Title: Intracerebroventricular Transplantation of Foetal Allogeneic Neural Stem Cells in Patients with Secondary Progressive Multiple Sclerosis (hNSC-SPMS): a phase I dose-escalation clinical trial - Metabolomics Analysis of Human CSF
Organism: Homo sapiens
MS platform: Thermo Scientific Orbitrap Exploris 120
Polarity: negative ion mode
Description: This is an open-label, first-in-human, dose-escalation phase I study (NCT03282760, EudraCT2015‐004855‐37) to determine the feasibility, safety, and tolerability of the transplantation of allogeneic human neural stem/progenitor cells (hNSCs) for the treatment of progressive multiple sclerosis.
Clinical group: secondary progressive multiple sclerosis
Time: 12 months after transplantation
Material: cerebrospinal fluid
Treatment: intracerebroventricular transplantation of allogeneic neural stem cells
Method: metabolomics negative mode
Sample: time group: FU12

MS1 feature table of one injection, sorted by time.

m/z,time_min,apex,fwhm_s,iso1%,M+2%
845.6106,2.14,1.0e6,7,-,-
377.2904,2.14,5.2e5,2,-,-
180.0667,2.14,4.4e5,1,-,-
820.5628,2.14,3.2e5,7,-,-
871.6901,2.14,2.8e5,2,-,-
433.0118,2.14,2.2e5,2,-,-
263.0596,2.14,1.2e6,1,-,-
473.2183,2.14,4.9e5,1,-,-
819.5949,2.14,3.0e5,5,-,-
147.9465,2.14,2.3e5,3,-,-
505.0272,2.14,1.3e6,1,-,-
357.1227,2.14,3.4e5,5,-,-
352.2015,2.14,2.8e5,1,-,-
335.1174,2.14,2.7e5,1,-,-
465.0748,2.14,2.3e5,1,-,-
669.1206,2.14,2.2e5,1,-,-
449.0434,2.15,1.2e6,1,37,-
357.0138,2.15,1.1e6,2,-,-
126.9647,2.15,6.9e5,19,-,-
530.0495,2.15,6.7e5,1,-,-
203.1077,2.15,3.4e5,2,-,-
501.0513,2.15,3.4e5,3,-,-
743.1390,2.15,3.1e5,7,-,-
358.0128,2.15,2.6e5,1,-,-
831.5950,2.15,2.5e5,4,-,-
359.0110,2.15,2.4e5,2,-,-
357.2467,2.15,2.0e5,7,-,-
403.3248,2.15,2.0e5,1,-,-
229.1809,2.15,1.7e5,1,-,-
672.1001,2.15,9.4e5,5,-,-
673.0972,2.15,7.8e5,2,38,13
597.0990,2.15,6.9e5,5,-,-
313.2022,2.15,3.0e5,1,-,-
311.1173,2.15,2.9e5,3,-,-
896.1545,2.15,2.0e5,1,-,-
445.0847,2.15,1.6e5,1,-,-
804.1980,2.15,1.5e5,1,-,-
466.3095,2.15,1.2e5,2,-,-
169.1234,2.16,1.3e6,2,-,-
371.2438,2.16,1.2e6,1,-,-
411.0012,2.16,3.7e5,2,-,-
593.1224,2.16,1.8e5,5,-,-
821.5664,2.16,1.6e5,6,-,-
519.1577,2.16,1.3e5,2,-,-
125.8997,2.16,1.9e5,5,-,-
378.0207,2.16,1.3e5,2,-,-
444.1421,2.16,1.2e5,6,-,-
248.0800,2.16,1.1e5,2,-,-
277.0335,2.17,6.5e5,1,-,-
207.1391,2.17,6.0e5,1,-,-
168.0197,2.17,4.5e5,1,-,-
169.0170,2.17,3.4e5,2,-,-
455.2141,2.17,2.6e5,2,-,-
746.1188,2.17,2.3e5,4,-,-
799.1239,2.17,2.0e5,2,-,-
160.0377,2.17,1.5e5,7,-,-
368.2651,2.17,1.2e5,2,-,-
73.0295,2.17,1.1e5,4,-,-
598.0991,2.17,3.1e5,5,-,-
685.1516,2.17,2.6e5,4,68,-
528.0703,2.17,2.2e5,2,-,-
797.1265,2.17,1.7e5,3,-,-
222.1249,2.17,1.7e5,5,-,-
721.1285,2.17,1.7e5,3,-,-
701.5945,2.17,1.4e5,2,-,-
253.0753,2.18,8.9e5,1,-,-
429.1801,2.18,6.7e5,4,-,-
120.0316,2.18,3.1e5,4,-,-
182.9549,2.18,1.6e5,3,-,-
470.2610,2.18,1.2e6,2,18,-
446.1704,2.18,8.5e5,6,26,-
463.3283,2.18,6.9e5,1,-,-
503.0304,2.18,6.0e5,1,-,-
421.1482,2.18,5.7e5,6,19,-
383.1747,2.18,5.6e5,6,-,-
443.1414,2.18,4.5e5,6,-,-
443.1959,2.18,3.6e5,7,-,-
136.8630,2.18,3.0e5,2,-,-
509.2610,2.18,2.4e5,5,-,-
435.0821,2.19,1.3e6,1,-,-
149.0095,2.19,1.1e6,2,-,-
452.0724,2.19,9.6e5,1,27,-
375.0597,2.19,7.3e5,1,-,-
745.1182,2.19,3.1e5,5,-,-
381.1953,2.19,2.9e5,4,-,-
150.9889,2.19,2.0e5,1,-,-
745.1376,2.19,1.9e5,7,-,-
115.0765,2.19,1.2e5,3,-,-
581.0496,2.19,1.2e6,1,-,-
337.0002,2.19,5.6e5,1,-,-
357.0681,2.19,5.1e5,1,-,-
135.8948,2.19,4.2e5,7,-,-
282.9949,2.19,4.0e5,2,-,-
316.0571,2.19,3.5e5,1,-,-
303.0203,2.19,2.8e5,1,-,-
407.2831,2.19,1.4e5,5,-,-
587.2208,2.19,6.3e5,1,-,-
255.1966,2.19,4.5e5,1,-,-
445.2809,2.19,2.9e5,2,-,-
505.0515,2.19,2.0e5,1,-,-
142.0203,2.19,1.7e5,3,-,-
804.5753,2.19,1.7e5,2,-,-
463.1130,2.19,1.6e5,5,-,-
614.3584,2.19,1.3e5,4,-,-
213.1496,2.19,1.2e5,3,-,-
363.1847,2.19,9.9e4,3,-,-
669.1750,2.20,6.0e5,5,-,-
495.0490,2.20,5.8e5,1,-,-
417.3222,2.20,5.4e5,9,-,-
409.1359,2.20,4.0e5,1,-,-
366.1679,2.20,3.2e5,5,-,-
335.1349,2.20,3.1e5,1,-,-
403.3247,2.20,3.0e5,4,-,-
671.1729,2.20,2.0e5,4,-,-
744.1397,2.20,2.0e5,7,-,-
747.1164,2.20,1.9e5,4,-,-
143.1077,2.20,1.4e5,1,-,-
818.1591,2.20,1.4e5,4,-,-
519.1035,2.20,1.3e5,4,-,-
71.0139,2.20,1.1e5,4,-,-
255.2330,2.20,1.3e6,25,-,-
161.0458,2.20,1.0e6,1,-,-
411.1696,2.20,8.3e5,10,-,-
283.2643,2.20,7.6e5,7,26,-
149.0095,2.20,7.0e5,2,-,-
431.3377,2.20,6.5e5,2,-,-
655.1591,2.20,3.7e5,4,52,-
417.2680,2.20,3.1e5,4,-,-
405.3042,2.20,3.0e5,7,-,-
421.3090,2.20,2.9e5,2,-,-
521.1372,2.20,2.6e5,7,-,-
419.2834,2.20,2.5e5,6,-,-
462.1162,2.20,2.4e5,7,-,-
334.1370,2.20,2.4e5,1,-,-
408.2687,2.20,2.0e5,5,-,-
343.2674,2.20,1.7e5,4,-,-
156.9123,2.20,1.6e5,4,-,-
391.1254,2.20,1.5e5,2,-,-
121.0295,2.20,1.3e5,6,-,-
308.1979,2.20,1.3e5,2,-,-
387.2935,2.20,1.2e5,3,-,-
669.1197,2.20,1.2e5,2,-,-
613.5599,2.20,1.2e5,3,-,-
345.2829,2.20,7.4e4,2,-,-
194.0823,2.21,4.9e5,1,-,-
315.0215,2.21,3.7e5,2,-,-
253.1808,2.21,3.0e5,2,-,-
329.2883,2.21,2.7e5,5,-,-
372.2939,2.21,2.0e5,3,-,-
129.0557,2.21,2.0e5,7,-,-
832.6058,2.21,1.5e5,3,-,-
405.2675,2.21,1.0e5,4,-,-
794.5823,2.21,9.5e4,1,-,-
375.0787,2.21,1.1e6,1,15,-
327.2178,2.21,1.1e6,1,21,-
313.2384,2.21,9.7e5,1,-,-
306.1968,2.21,7.8e5,4,-,-
403.2886,2.21,7.7e5,8,19,-
392.3094,2.21,6.9e5,5,-,-
390.0935,2.21,2.9e5,1,-,-
451.2914,2.21,2.3e5,5,-,-
348.2032,2.21,1.5e5,3,-,-
421.2992,2.21,1.5e5,4,-,-
474.3880,2.21,1.4e5,6,-,-
153.8686,2.21,1.4e5,3,-,-
403.3062,2.21,1.3e5,3,-,-
155.8657,2.21,1.3e5,3,-,-
455.2676,2.21,1.2e5,5,-,-
423.3059,2.21,1.1e5,2,-,-
313.0965,2.22,1.2e6,1,-,-
893.1560,2.22,1.0e6,4,-,-
534.4094,2.22,1.0e6,7,20,-
895.1547,2.22,6.9e5,5,-,-
253.2173,2.22,3.1e5,4,-,-
269.2121,2.22,3.0e5,3,-,-
352.2016,2.22,2.9e5,3,-,-
670.1754,2.22,2.9e5,4,-,-
617.4822,2.22,2.4e5,4,-,-
817.1573,2.22,1.7e5,3,-,-
432.3411,2.22,1.7e5,2,-,-
450.2967,2.22,1.7e5,3,-,-
412.1713,2.22,1.6e5,4,-,-
611.4017,2.22,1.5e5,2,-,-
507.1217,2.22,1.3e5,4,-,-
761.1498,2.22,1.3e5,2,-,-
413.1661,2.22,1.0e5,3,-,-
902.5220,2.22,9.6e4,3,-,-
285.0831,2.22,9.1e4,1,-,-
495.3179,2.22,8.9e4,2,-,-
822.5601,2.22,7.6e4,2,-,-
311.0629,2.22,6.1e5,1,-,-
241.1809,2.22,5.4e5,2,-,-
256.2364,2.22,2.5e5,5,-,-
939.1613,2.22,2.1e5,2,-,-
241.2173,2.22,1.6e5,7,-,-
804.1976,2.22,1.4e5,4,-,-
501.1104,2.22,1.3e5,2,-,-
115.0037,2.22,1.0e5,2,-,-
343.2490,2.22,7.6e4,2,-,-
431.0326,2.23,1.3e6,2,32,-
